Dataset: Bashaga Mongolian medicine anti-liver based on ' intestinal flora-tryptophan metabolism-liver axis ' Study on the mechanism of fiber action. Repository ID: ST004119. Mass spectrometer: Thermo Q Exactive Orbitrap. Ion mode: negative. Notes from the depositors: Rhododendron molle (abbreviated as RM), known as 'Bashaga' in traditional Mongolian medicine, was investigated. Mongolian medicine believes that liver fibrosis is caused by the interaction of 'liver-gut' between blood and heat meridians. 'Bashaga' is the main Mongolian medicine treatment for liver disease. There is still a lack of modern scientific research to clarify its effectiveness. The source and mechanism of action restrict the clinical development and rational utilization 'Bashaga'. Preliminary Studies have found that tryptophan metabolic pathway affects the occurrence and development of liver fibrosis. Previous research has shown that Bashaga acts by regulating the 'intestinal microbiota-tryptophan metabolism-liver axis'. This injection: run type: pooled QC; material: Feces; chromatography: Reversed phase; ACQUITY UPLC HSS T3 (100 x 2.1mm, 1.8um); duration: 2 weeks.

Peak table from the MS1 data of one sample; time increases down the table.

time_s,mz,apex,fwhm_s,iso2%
90,244.0937,1.3e5,9,-
90,306.1131,1.2e5,9,-
90,411.0239,1.2e5,17,-
90,174.0399,1.1e5,8,-
90,635.2039,1.1e5,11,-
90,160.0242,1.0e5,14,-
90,303.1202,1.0e5,9,-
90,401.1305,8.8e4,17,-
90,248.0775,8.1e4,23,-
90,461.1520,7.5e4,9,-
90,117.0181,7.3e4,17,-
90,487.1300,6.2e4,12,-
90,531.0658,6.2e4,9,-
92,483.1355,5.2e5,11,-
92,476.1256,3.1e5,11,-
92,536.1469,2.8e5,11,-
92,338.1096,2.5e5,9,-
92,182.0563,2.5e5,9,-
92,603.1779,1.1e5,9,-
92,603.0864,9.6e4,11,-
92,557.0807,5.4e4,13,-
94,429.1249,3.7e5,11,-
94,728.2102,2.5e5,11,-
94,139.0502,2.3e5,11,-
94,591.1778,2.1e5,13,-
94,486.1583,1.5e5,13,-
94,386.0942,9.3e4,9,-
94,242.0781,5.6e4,11,-
97,214.8795,3.3e5,32,-
97,187.8602,1.9e5,44,-
97,141.8670,1.7e5,32,-
97,189.8573,1.3e5,13,-
97,216.8760,9.3e4,9,-
97,257.8192,7.9e4,32,-
97,263.9130,6.2e4,9,-
97,647.0728,5.0e4,15,-
97,170.8833,3.9e4,28,-
97,305.9182,3.5e4,15,-
99,241.8987,4.6e5,30,-
99,287.9262,1.5e5,15,-
